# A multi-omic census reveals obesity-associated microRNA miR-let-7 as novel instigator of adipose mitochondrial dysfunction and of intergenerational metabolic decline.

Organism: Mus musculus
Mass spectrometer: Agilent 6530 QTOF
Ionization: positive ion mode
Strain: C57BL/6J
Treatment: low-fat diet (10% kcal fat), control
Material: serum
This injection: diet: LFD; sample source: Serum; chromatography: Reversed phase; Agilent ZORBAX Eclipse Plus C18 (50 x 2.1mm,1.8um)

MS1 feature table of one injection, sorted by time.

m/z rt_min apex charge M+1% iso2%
239.025 2.72 7.2e2 - - -
158.964 2.73 3.5e3 - - -
60.046 2.73 9.9e2 - - -
224.126 2.74 8.1e2 - - -
124.089 2.74 7.3e2 - - -
181.990 2.75 7.0e2 - - -
61.037 2.75 7.6e2 - - -
223.991 2.76 1.3e3 - - -
186.075 2.76 1.1e3 - - -
68.994 2.76 9.6e2 - - -
90.008 2.76 8.5e2 - - -
130.966 2.76 1.2e3 - - -
195.996 2.77 1.1e3 - - -
144.059 2.77 1.1e3 - - -
178.116 2.78 2.0e3 - - -
156.043 2.78 9.3e2 - - -
147.077 2.78 7.6e2 - - -
162.109 2.78 6.8e2 - - -
196.135 2.79 7.8e2 - - -
204.121 2.79 7.2e2 - - -
102.090 2.80 1.2e3 - - -
61.039 2.80 8.3e2 - - -
148.096 2.80 1.9e3 - - -
149.985 2.81 7.7e2 - - -
81.521 2.81 3.3e3 - - -
154.970 2.81 1.1e3 - - -
146.073 2.81 9.9e2 - - -
159.969 2.81 9.8e2 - - -
131.930 2.82 1.2e3 - - -
174.955 2.82 8.3e2 - - -
142.056 2.82 8.2e2 - - -
101.079 2.82 8.8e2 - - -
89.007 2.82 7.0e2 - - -
197.999 2.83 7.1e2 - - -
136.054 2.84 1.3e3 - - -
140.964 2.84 9.6e2 - - -
151.095 2.84 9.5e2 - - -
144.034 2.84 9.5e2 - - -
184.986 2.85 1.2e3 - - -
143.959 2.85 8.2e2 - - -
236.939 2.85 7.9e2 - - -
193.928 2.85 7.2e2 - - -
142.962 2.86 1.2e3 - - -
162.113 2.86 8.0e2 - - -
223.107 2.86 9.5e2 - - -
90.508 2.87 1.5e3 - - -
224.127 2.87 1.4e3 - - -
249.122 2.87 1.3e3 - - -
183.105 2.87 6.9e2 - - -
115.040 2.87 2.4e3 - - -
203.011 2.87 1.1e3 - - -
113.963 2.87 8.1e2 - - -
227.995 2.88 2.4e3 - - -
245.148 2.88 9.5e2 - - -
87.044 2.88 1.7e3 - - -
151.035 2.88 1.3e3 - - -
178.116 2.88 9.0e2 - - -
419.316 2.88 8.7e2 - - -
217.045 2.89 7.0e2 - - -
161.080 2.89 3.0e3 - - -
179.093 2.89 9.0e2 - - -
99.044 2.90 1.3e3 - - -
130.044 2.91 9.4e2 - - -
154.973 2.92 1.0e3 - - -
60.046 2.92 9.8e2 - - -
144.035 2.92 9.7e2 - - -
136.051 2.92 2.3e3 - - -
101.075 2.92 1.3e3 - - -
152.026 2.92 1.1e3 - - -
167.013 2.93 1.8e3 - - -
91.507 2.93 8.3e2 - - -
149.987 2.93 7.6e2 - - -
172.957 2.93 1.7e3 - - -
234.949 2.94 7.0e2 - - -
178.120 2.94 1.3e3 - - -
203.055 2.94 9.7e2 - - -
236.942 2.94 6.9e2 - - -
197.996 2.94 6.9e2 - - -
223.990 2.95 1.4e3 - - -
173.076 2.96 1.1e3 - - -
279.134 2.96 1.8e3 1 25 -
207.986 2.97 9.9e2 - - -
340.155 2.97 1.2e3 - - -
147.075 2.97 7.8e2 - - -
85.028 2.98 7.7e2 - - -
181.986 2.99 9.2e2 - - -
307.066 2.99 3.1e3 1 16 -
133.049 2.99 8.1e2 - - -
348.159 2.99 7.4e2 - - -
253.027 3.00 1.2e3 - - -
228.044 3.00 8.4e2 - - -
212.002 3.01 9.2e2 - - -
116.071 3.01 7.2e2 - - -
142.962 3.01 1.5e3 - - -
245.150 3.02 1.1e3 - - -
130.048 3.02 9.0e2 - - -
161.017 3.02 7.9e2 - - -
154.968 3.02 1.6e3 - - -
178.120 3.03 9.1e2 - - -
156.045 3.03 1.7e3 - - -
173.077 3.03 1.0e3 - - -
207.983 3.03 7.4e2 - - -
142.055 3.03 7.3e2 - - -
184.985 3.04 1.5e3 - - -
127.039 3.04 8.2e2 - - -
97.969 3.04 3.3e3 - - -
152.028 3.04 9.3e2 - - -
103.039 3.05 1.1e3 - - -
61.038 3.07 8.2e2 - - -
110.010 3.07 1.6e3 - - -
178.123 3.07 1.1e3 - - -
109.076 3.07 1.1e3 - - -
156.970 3.07 7.1e2 - - -
140.961 3.08 9.4e2 - - -
197.995 3.08 7.9e2 - - -
90.008 3.09 9.9e2 - - -
257.967 3.09 8.7e2 - - -
186.075 3.09 7.4e2 - - -
146.076 3.09 1.1e3 - - -
323.069 3.09 9.5e2 - - -
203.052 3.10 8.5e2 - - -
236.937 3.10 7.9e2 - - -
245.147 3.11 1.1e3 - - -
180.990 3.11 9.5e2 - - -
207.984 3.11 8.7e2 - - -
130.008 3.12 3.5e3 - - -
159.967 3.12 1.1e3 - - -
257.970 3.12 7.6e2 - - -
96.961 3.13 9.4e2 - - -
130.965 3.13 9.1e2 - - -
171.994 3.13 7.3e2 - - -
184.988 3.14 1.0e3 - - -
128.069 3.14 9.3e2 - - -
183.987 3.14 1.2e3 - - -
143.957 3.14 7.9e2 - - -
194.115 3.15 8.7e2 - - -
123.059 3.15 7.9e2 - - -
61.036 3.15 9.6e2 - - -
143.960 3.15 8.5e2 - - -
102.129 3.15 7.5e2 - - -
176.128 3.16 1.7e3 - - -
146.072 3.16 1.1e3 - - -
234.028 3.17 1.1e3 - - -
419.314 3.17 9.6e2 - - -
234.950 3.17 6.8e2 - - -
167.012 3.17 1.2e3 - - -
263.076 3.18 1.3e3 - - -
68.993 3.18 1.2e3 - - -
124.086 3.18 1.2e3 - - -
132.003 3.18 6.9e2 - - -
72.938 3.19 8.2e2 - - -
959.965 3.20 1.3e3 - - -
60.046 3.20 1.0e3 - - -
234.952 3.20 6.9e2 - - -
139.965 3.20 1.6e3 - - -
195.994 3.20 1.5e3 - - -
145.047 3.21 2.1e3 - - -
61.008 3.21 2.4e3 - - -
943.991 3.22 2.4e3 - - -
924.014 3.22 2.3e3 - - -
160.103 3.22 7.8e2 - - -
149.984 3.22 7.2e2 - - -
294.019 3.23 8.2e2 - - -
186.074 3.23 1.0e3 - - -
100.155 3.23 7.5e2 - - -
257.965 3.24 1.0e3 - - -
224.128 3.24 1.7e3 - - -
269.114 3.24 9.3e2 - - -
173.079 3.24 7.4e2 - - -
197.999 3.24 7.0e2 - - -
655.168 3.25 3.1e3 1 28 21
145.052 3.25 1.5e3 - - -
72.938 3.25 8.7e2 - - -
328.088 3.25 8.5e2 - - -
96.961 3.26 9.6e2 - - -
170.083 3.26 7.7e2 - - -
694.140 3.26 7.2e2 - - -
69.034 3.26 1.4e3 - - -
166.047 3.26 1.1e3 - - -
419.314 3.27 9.7e2 - - -
126.053 3.27 8.8e2 - - -
263.079 3.28 1.2e3 - - -
156.043 3.29 1.9e3 - - -
207.987 3.29 1.0e3 - - -
171.992 3.29 7.7e2 - - -
130.049 3.30 9.6e2 - - -
143.994 3.30 6.9e2 - - -
245.149 3.31 1.6e3 - - -
207.984 3.31 1.2e3 - - -
257.969 3.31 7.7e2 - - -
192.066 3.32 2.4e3 - - -
336.070 3.32 1.8e3 - - -
100.156 3.32 8.0e2 - - -
320.096 3.33 3.6e3 - - -
433.154 3.33 7.0e2 - - -
122.964 3.34 1.6e3 - - -
143.960 3.34 8.4e2 - - -
263.078 3.35 1.2e3 - - -
371.196 3.35 9.5e2 - - -
280.104 3.36 1.6e3 - - -
167.013 3.36 1.5e3 - - -
180.991 3.36 9.4e2 - - -
139.049 3.36 7.9e2 - - -
156.101 3.36 7.9e2 - - -
102.127 3.36 9.6e2 - - -
281.098 3.36 8.6e2 - - -
160.075 3.36 8.6e2 - - -
145.049 3.37 1.7e3 - - -
152.024 3.37 1.1e3 - - -
100.158 3.37 9.3e2 - - -
184.983 3.37 8.1e2 - - -
146.078 3.38 1.3e3 - - -
159.966 3.38 1.2e3 - - -
151.034 3.38 9.8e2 - - -
181.985 3.38 8.3e2 - - -
368.151 3.38 7.8e2 - - -
223.990 3.39 1.3e3 - - -
183.987 3.39 9.4e2 - - -
172.957 3.40 1.4e3 - - -
90.009 3.40 1.1e3 - - -
128.070 3.41 9.7e2 - - -
203.052 3.41 7.6e2 - - -
215.091 3.41 6.8e2 - - -
151.037 3.41 9.4e2 - - -
184.987 3.41 8.6e2 - - -
149.986 3.41 8.6e2 - - -
195.123 3.42 9.3e2 - - -
131.928 3.42 8.7e2 - - -
179.990 3.42 3.5e3 - - -
136.050 3.42 2.2e3 - - -
90.508 3.42 1.9e3 - - -
130.967 3.42 9.9e2 - - -
181.989 3.42 7.1e2 - - -
505.225 3.44 3.6e3 - - -
159.967 3.44 1.2e3 - - -
140.964 3.44 7.4e2 - - -
392.168 3.45 1.6e3 - - -
199.992 3.45 6.9e2 - - -
385.084 3.46 2.5e3 - - -
378.134 3.46 2.3e3 - - -
534.187 3.46 1.5e3 - - -
148.075 3.46 1.4e3 - - -
79.055 3.46 1.3e3 - - -
369.114 3.46 1.3e3 - - -
407.066 3.46 9.2e2 - - -
266.011 3.46 3.1e3 1 21 -
210.051 3.46 2.3e3 - - -
169.091 3.46 1.0e3 - - -
421.058 3.46 8.4e2 - - -
550.162 3.47 2.2e3 - - -
572.145 3.47 1.9e3 - - -
250.040 3.47 1.5e3 - - -
594.128 3.47 1.1e3 - - -
204.038 3.47 9.4e2 - - -
549.159 3.47 7.0e2 - - -
188.068 3.47 3.2e3 1 20 -
190.108 3.47 1.6e3 - - -
247.109 3.47 1.3e3 - - -
195.995 3.48 9.4e2 - - -
265.820 3.48 8.1e2 - - -
154.965 3.49 9.7e2 - - -
145.047 3.50 1.3e3 - - -
167.014 3.50 1.3e3 - - -
207.985 3.51 8.7e2 - - -
131.930 3.51 7.9e2 - - -
321.063 3.51 6.8e2 - - -
224.130 3.51 1.5e3 - - -
84.959 3.51 1.2e3 - - -
250.094 3.52 4.0e3 - - -
106.087 3.52 3.2e3 - - -
197.999 3.52 7.3e2 - - -
195.993 3.52 1.1e3 - - -
149.988 3.52 8.6e2 - - -
96.961 3.52 8.0e2 - - -
137.051 3.52 7.1e2 - - -
142.964 3.53 1.0e3 - - -
91.505 3.53 8.3e2 - - -
136.051 3.53 2.4e3 - - -
160.076 3.53 6.9e2 - - -
204.123 3.53 6.8e2 - - -
194.118 3.54 2.7e3 - - -
71.050 3.54 1.6e3 - - -
195.120 3.54 8.3e2 - - -
180.988 3.54 8.2e2 - - -
168.066 3.55 3.4e3 - - -
311.073 3.55 2.0e3 - - -
241.027 3.55 1.8e3 - - -
197.036 3.55 1.0e3 - - -
190.044 3.55 1.0e3 - - -
170.985 3.55 9.5e2 - - -
128.066 3.55 1.4e3 - - -
419.313 3.55 9.0e2 - - -
246.004 3.55 8.5e2 - - -
123.059 3.55 8.4e2 - - -
217.103 3.55 7.8e2 - - -
530.136 3.55 7.1e2 - - -
373.033 3.56 3.4e3 - - -
243.096 3.56 2.4e3 - - -
487.735 3.56 1.4e3 - - -
432.141 3.56 1.1e3 - - -
81.034 3.56 8.7e2 - - -
187.022 3.56 8.5e2 - - -
834.392 3.56 3.6e3 1 50 20
433.671 3.56 3.5e3 - - -
117.055 3.56 2.0e3 - - -
418.692 3.56 1.8e3 2 42 -
417.700 3.56 1.7e3 - - -
436.087 3.56 1.1e3 - - -
866.333 3.56 8.2e2 - - -
856.375 3.56 7.7e2 - - -
237.086 3.57 2.9e3 - - -
310.130 3.57 1.5e3 - - -
393.137 3.57 1.0e3 - - -
99.045 3.57 9.9e2 - - -
237.088 3.58 2.9e3 - - -
441.295 3.58 7.5e2 - - -
370.658 3.58 8.8e2 - - -
140.962 3.58 8.1e2 - - -
333.094 3.59 4.0e3 - - -
176.091 3.59 1.4e3 - - -
172.096 3.59 9.9e2 - - -
139.966 3.59 9.8e2 - - -
263.081 3.59 9.7e2 - - -
143.958 3.59 7.2e2 - - -
334.105 3.59 6.9e2 - - -
116.071 3.60 2.7e3 - - -
355.076 3.60 1.7e3 - - -
90.008 3.60 1.1e3 - - -
201.996 3.60 1.5e3 - - -
172.958 3.60 1.2e3 - - -
185.038 3.60 1.0e3 - - -
194.005 3.60 9.3e2 - - -
86.097 3.60 7.3e2 - - -
199.992 3.60 7.2e2 - - -
149.987 3.60 6.9e2 - - -
318.155 3.61 3.1e3 - - -
345.991 3.61 1.3e3 - - -
276.008 3.61 1.1e3 - - -
224.132 3.61 1.0e3 - - -
214.051 3.61 9.5e2 - - -
263.078 3.61 1.0e3 - - -
68.994 3.61 1.0e3 - - -
276.181 3.63 3.5e3 - - -
81.938 3.63 1.5e3 - - -
151.094 3.63 1.1e3 - - -
197.995 3.63 7.5e2 - - -
173.079 3.63 2.1e3 - - -
100.156 3.63 1.8e3 - - -
130.046 3.63 1.0e3 - - -
224.124 3.63 9.8e2 - - -
59.061 3.63 7.5e2 - - -
186.075 3.63 7.2e2 - - -
291.097 3.64 2.2e3 - - -
195.995 3.64 1.3e3 - - -
268.118 3.64 1.1e3 - - -
233.091 3.64 8.1e2 - - -
226.127 3.64 2.0e3 - - -
291.159 3.64 1.9e3 - - -
219.133 3.64 1.7e3 - - -
230.102 3.64 1.6e3 - - -
247.059 3.64 1.5e3 - - -
232.091 3.64 1.4e3 - - -
262.166 3.64 1.4e3 - - -
103.041 3.64 9.9e2 - - -
324.057 3.64 8.5e2 - - -
154.967 3.65 1.3e3 - - -
334.184 3.65 1.2e3 - - -
179.125 3.65 1.0e3 - - -
296.168 3.65 9.1e2 - - -
407.107 3.66 2.0e3 - - -
110.015 3.66 9.5e2 - - -
310.131 3.66 7.0e2 - - -
106.086 3.67 3.0e3 - - -
151.036 3.67 1.2e3 - - -
142.962 3.67 9.1e2 - - -
394.128 3.67 7.0e2 - - -
144.034 3.67 6.9e2 - - -
333.108 3.67 9.6e2 - - -
246.143 3.67 9.3e2 - - -
263.081 3.67 9.2e2 - - -
142.959 3.67 8.8e2 - - -
246.096 3.67 7.6e2 - - -
272.110 3.68 4.0e3 - - -
225.075 3.68 1.1e3 - - -
229.072 3.69 1.2e3 - - -
382.079 3.69 1.2e3 - - -
208.135 3.69 8.5e2 - - -
131.928 3.69 7.2e2 - - -
221.093 3.69 1.9e3 - - -
392.188 3.69 1.4e3 - - -
159.969 3.69 9.9e2 - - -
130.047 3.69 9.0e2 - - -
116.071 3.70 1.2e3 - - -
224.130 3.70 9.1e2 - - -
223.991 3.71 1.2e3 - - -
139.963 3.71 1.0e3 - - -
436.197 3.71 1.9e3 - - -
460.194 3.71 1.4e3 - - -
156.044 3.71 1.2e3 - - -
109.073 3.72 9.0e2 - - -
